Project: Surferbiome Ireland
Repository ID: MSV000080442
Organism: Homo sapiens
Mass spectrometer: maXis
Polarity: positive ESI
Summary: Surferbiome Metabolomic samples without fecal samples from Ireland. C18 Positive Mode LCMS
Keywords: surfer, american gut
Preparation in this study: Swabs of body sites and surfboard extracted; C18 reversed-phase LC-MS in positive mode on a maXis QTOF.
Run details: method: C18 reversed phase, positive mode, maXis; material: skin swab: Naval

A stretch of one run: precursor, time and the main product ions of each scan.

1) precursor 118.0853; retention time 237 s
ms2 <- data.frame(mz = c(77.049, 99.416, 118.088),
  ab = c(15, 17, 100))

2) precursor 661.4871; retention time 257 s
ms2 <- data.frame(mz = c(101.058, 121.100, 123.119, 125.058, 155.109, 173.115, 195.139, 207.137, 213.148, 214.150, 277.217, 289.170, 295.225, 313.236, 337.107, 347.145, 347.176, 349.196, 443.202, 509.316, 519.296, 659.369),
  ab = c(25, 27, 21, 28, 22, 50, 25, 21, 100, 28, 38, 22, 90, 41, 29, 25, 23, 23, 22, 21, 21, 26))

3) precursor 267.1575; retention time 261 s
ms2 <- data.frame(mz = c(95.100, 119.052, 125.063, 131.082, 139.113, 152.113, 159.120, 161.092, 165.123, 167.106, 181.892, 189.129, 191.140, 209.114, 221.148, 227.082, 247.113, 249.189, 250.148, 253.159, 265.162, 267.159),
  ab = c(18, 17, 17, 16, 16, 16, 18, 18, 16, 16, 17, 19, 16, 44, 16, 18, 16, 16, 17, 18, 18, 100))

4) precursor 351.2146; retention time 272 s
ms2 <- data.frame(mz = c(81.066, 92.918, 93.071, 115.080, 127.075, 133.104, 138.043, 149.095, 153.090, 164.113, 177.096, 184.070, 187.149, 197.125, 237.071, 249.108, 282.287, 293.144, 317.190, 349.195, 349.237, 351.213),
  ab = c(7, 6, 7, 6, 7, 10, 7, 6, 6, 7, 6, 6, 6, 13, 8, 6, 7, 6, 6, 14, 9, 100))

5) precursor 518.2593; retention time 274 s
ms2 <- data.frame(mz = c(99.042, 117.069, 125.094, 138.058, 141.089, 201.127, 242.158, 261.104, 277.177, 283.190, 321.174, 381.186, 419.359, 441.210, 442.209, 447.164, 462.299, 463.260, 481.296, 501.282, 501.328, 516.328),
  ab = c(35, 37, 35, 25, 24, 94, 24, 27, 25, 34, 26, 100, 26, 71, 32, 25, 26, 26, 29, 52, 26, 42))

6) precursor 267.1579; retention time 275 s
ms2 <- data.frame(mz = c(99.046, 107.087, 109.100, 111.117, 123.119, 125.061, 145.103, 157.046, 166.093, 167.101, 172.056, 175.033, 177.120, 179.146, 180.063, 204.136, 210.225, 222.151, 231.135, 245.927, 249.147, 267.157),
  ab = c(29, 35, 28, 35, 29, 28, 30, 30, 31, 31, 39, 29, 32, 36, 30, 29, 30, 29, 33, 33, 69, 100))

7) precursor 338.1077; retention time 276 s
ms2 <- data.frame(mz = c(85.065, 95.084, 110.073, 121.101, 149.129, 153.083, 163.051, 171.105, 181.064, 191.146, 192.104, 207.141, 214.146, 235.138, 257.195, 301.131, 303.228, 305.173, 319.150, 321.060, 327.334, 338.107),
  ab = c(19, 22, 16, 17, 16, 16, 18, 16, 18, 18, 18, 18, 19, 18, 19, 16, 25, 21, 20, 16, 17, 100))

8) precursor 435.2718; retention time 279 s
ms2 <- data.frame(mz = c(101.062, 107.095, 109.100, 139.080, 143.115, 163.074, 165.052, 213.110, 221.154, 227.127, 228.131, 229.140, 241.150, 245.136, 399.241, 400.243, 415.235, 417.264, 426.738, 433.215, 433.254, 435.270),
  ab = c(6, 7, 7, 6, 6, 11, 6, 6, 8, 22, 10, 13, 7, 15, 16, 8, 9, 7, 6, 8, 18, 100))

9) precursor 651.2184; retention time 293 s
ms2 <- data.frame(mz = c(109.064, 193.120, 227.124, 245.139, 264.854, 335.220, 336.231, 337.105, 338.109, 369.203, 415.231, 631.313, 649.310, 649.369),
  ab = c(5, 4, 7, 8, 4, 13, 6, 100, 24, 4, 5, 4, 5, 9))

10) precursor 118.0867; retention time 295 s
ms2 <- data.frame(mz = c(96.009, 118.087),
  ab = c(19, 100))

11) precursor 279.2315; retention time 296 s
ms2 <- data.frame(mz = c(81.069, 91.055, 92.056, 105.068, 109.102, 111.117, 123.125, 127.111, 135.128, 137.129, 153.125, 155.094, 163.114, 178.078, 183.101, 209.154, 233.130, 233.194, 235.242, 243.221, 277.144, 279.229),
  ab = c(36, 29, 30, 33, 54, 29, 31, 28, 27, 28, 32, 29, 30, 35, 31, 29, 28, 34, 28, 37, 27, 100))

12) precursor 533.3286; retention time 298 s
ms2 <- data.frame(mz = c(125.097, 129.094, 157.082, 184.073, 191.107, 213.113, 227.127, 235.095, 253.148, 265.142, 275.208, 335.183, 345.229, 359.188, 369.234, 373.221, 393.225, 477.273, 477.311, 515.321, 517.288, 517.325),
  ab = c(56, 56, 43, 100, 45, 43, 50, 42, 41, 49, 45, 57, 42, 40, 54, 61, 45, 61, 65, 72, 54, 59))

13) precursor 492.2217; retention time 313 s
ms2 <- data.frame(mz = c(99.046, 105.035, 117.089, 149.022, 149.062, 161.079, 163.075, 164.077, 185.115, 189.130, 213.047, 223.142, 237.074, 257.115, 281.203, 341.104, 347.183, 369.124, 429.298, 475.264, 481.733, 490.331),
  ab = c(19, 19, 12, 40, 20, 11, 100, 14, 11, 12, 12, 11, 17, 11, 11, 32, 11, 14, 11, 12, 11, 13))

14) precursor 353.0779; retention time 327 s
ms2 <- data.frame(mz = c(97.097, 101.060, 103.074, 107.088, 111.087, 149.055, 152.076, 169.088, 172.129, 175.131, 177.090, 209.156, 239.132, 249.155, 251.201, 260.200, 269.105, 319.271, 333.197, 335.185, 351.213, 353.080),
  ab = c(18, 18, 35, 21, 19, 19, 19, 24, 21, 23, 19, 18, 23, 19, 18, 21, 20, 25, 18, 27, 37, 100))

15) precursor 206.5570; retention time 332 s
ms2 <- data.frame(mz = c(93.073, 105.035, 124.089, 151.109, 160.991, 161.997, 163.951, 177.051, 178.960, 179.006, 184.011, 194.808, 194.949, 195.051, 195.780, 195.802, 195.961, 197.005, 204.055),
  ab = c(25, 100, 28, 28, 26, 32, 9, 20, 31, 26, 23, 22, 18, 80, 29, 10, 15, 45, 68))

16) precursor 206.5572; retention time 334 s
ms2 <- data.frame(mz = c(101.054, 105.035, 107.085, 126.998, 128.959, 160.994, 161.992, 164.101, 165.116, 166.096, 178.999, 179.120, 182.869, 187.119, 195.057, 195.199, 196.128, 197.008),
  ab = c(21, 100, 22, 22, 24, 22, 17, 11, 32, 24, 22, 24, 17, 29, 27, 7, 22, 24))

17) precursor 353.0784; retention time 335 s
ms2 <- data.frame(mz = c(95.047, 106.073, 121.072, 123.117, 125.092, 135.112, 165.100, 182.114, 183.103, 193.055, 195.143, 238.205, 247.923, 285.066, 285.180, 317.215, 331.129, 331.197, 335.214, 351.174, 351.217, 353.080),
  ab = c(65, 50, 67, 62, 56, 53, 50, 65, 52, 50, 50, 65, 50, 55, 52, 53, 59, 57, 51, 98, 81, 100))

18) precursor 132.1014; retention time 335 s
ms2 <- data.frame(mz = c(86.098, 87.099, 132.102),
  ab = c(37, 13, 100))

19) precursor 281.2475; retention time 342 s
ms2 <- data.frame(mz = c(82.070, 85.094, 97.102, 101.062, 109.099, 137.134, 141.089, 150.024, 151.118, 155.109, 155.147, 162.151, 171.137, 181.083, 205.193, 219.192, 253.140, 260.049, 261.227, 263.238, 265.142, 281.244),
  ab = c(71, 72, 66, 69, 59, 63, 60, 59, 88, 62, 66, 59, 72, 81, 60, 64, 71, 82, 62, 63, 62, 100))

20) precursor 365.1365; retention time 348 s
ms2 <- data.frame(mz = c(95.094, 104.129, 121.098, 137.099, 163.145, 173.098, 175.081, 179.104, 191.179, 200.957, 230.151, 235.169, 291.198, 302.115, 302.178, 326.214, 347.337, 355.119, 361.693, 363.225, 363.284, 365.140),
  ab = c(7, 9, 9, 7, 7, 7, 8, 7, 8, 7, 7, 7, 7, 9, 7, 8, 7, 8, 8, 7, 8, 100))

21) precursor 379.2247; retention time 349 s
ms2 <- data.frame(mz = c(97.105, 110.936, 149.058, 175.015, 175.044, 176.019, 191.108, 193.025, 193.052, 194.023, 202.999, 249.089, 250.090, 262.920, 266.137, 305.152, 323.165, 337.106, 357.204, 363.216, 377.242, 379.226),
  ab = c(6, 7, 10, 100, 6, 12, 6, 21, 10, 6, 6, 35, 12, 6, 6, 22, 29, 15, 7, 9, 6, 55))

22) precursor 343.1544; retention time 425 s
ms2 <- data.frame(mz = c(86.095, 86.113, 105.033, 109.101, 118.087, 132.102, 133.109, 135.845, 137.127, 151.146, 163.046, 163.076, 164.079, 219.054, 233.228, 251.238, 266.257, 295.265, 307.222, 308.275, 341.194),
  ab = c(15, 4, 32, 6, 4, 15, 4, 5, 4, 6, 4, 100, 13, 4, 4, 6, 4, 5, 6, 6, 5))

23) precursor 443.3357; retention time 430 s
ms2 <- data.frame(mz = c(97.099, 123.111, 130.058, 151.082, 173.092, 179.067, 191.129, 225.075, 237.224, 257.212, 266.932, 273.263, 281.140, 289.118, 299.151, 310.187, 355.208, 389.168, 423.329, 425.343, 427.358, 443.336),
  ab = c(4, 3, 3, 4, 4, 5, 3, 11, 3, 6, 3, 3, 4, 3, 5, 3, 12, 5, 3, 4, 12, 100))

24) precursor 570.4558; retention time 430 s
ms2 <- data.frame(mz = c(89.058, 105.934, 113.132, 127.148, 133.084, 139.073, 149.060, 165.123, 177.113, 203.150, 341.100, 371.228, 385.316, 409.236, 469.347, 553.431, 554.437, 554.497, 567.381, 567.448, 568.446, 570.456),
  ab = c(20, 9, 9, 9, 11, 9, 12, 9, 23, 12, 9, 12, 13, 10, 17, 27, 19, 11, 13, 12, 9, 100))

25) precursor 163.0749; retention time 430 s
ms2 <- data.frame(mz = c(105.033, 135.968, 147.860, 163.074),
  ab = c(54, 15, 16, 100))

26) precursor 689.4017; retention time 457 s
ms2 <- data.frame(mz = c(227.125, 347.254, 363.225, 365.137, 366.139, 367.136),
  ab = c(5, 14, 4, 100, 22, 6))

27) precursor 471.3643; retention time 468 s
ms2 <- data.frame(mz = c(87.049, 107.083, 109.101, 111.080, 125.134, 133.090, 141.091, 175.154, 179.118, 179.139, 189.137, 205.198, 207.135, 263.201, 285.248, 293.277, 401.871, 426.335, 427.350, 456.346, 469.353, 471.366),
  ab = c(6, 6, 11, 7, 6, 8, 6, 7, 7, 7, 7, 8, 6, 7, 7, 7, 7, 10, 7, 7, 16, 100))

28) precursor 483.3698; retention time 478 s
ms2 <- data.frame(mz = c(93.073, 109.100, 125.097, 125.119, 133.084, 151.144, 173.111, 177.112, 179.099, 227.121, 307.298, 313.188, 337.104, 359.333, 367.164, 404.325, 409.316, 465.385, 466.384, 467.386, 481.373, 483.366),
  ab = c(20, 35, 21, 26, 41, 21, 28, 24, 24, 41, 24, 22, 24, 24, 22, 22, 26, 100, 75, 26, 57, 99))

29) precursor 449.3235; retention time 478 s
ms2 <- data.frame(mz = c(91.055, 110.107, 111.117, 132.109, 137.132, 152.113, 178.097, 183.144, 247.159, 254.140, 348.723, 367.324, 374.310, 404.353, 411.362, 413.339, 417.261, 430.391, 431.351, 434.363, 435.356, 449.329),
  ab = c(13, 10, 11, 11, 10, 10, 15, 11, 13, 12, 13, 15, 9, 11, 13, 23, 10, 11, 18, 13, 18, 100))

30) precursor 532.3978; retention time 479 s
ms2 <- data.frame(mz = c(80.948, 90.978, 123.117, 131.085, 143.110, 155.111, 163.069, 165.083, 174.029, 177.112, 185.129, 189.167, 221.189, 239.131, 259.150, 281.250, 287.235, 362.691, 455.355, 496.385, 515.370, 516.398),
  ab = c(44, 44, 45, 49, 48, 44, 48, 45, 44, 48, 45, 46, 45, 83, 45, 44, 54, 50, 100, 47, 98, 48))
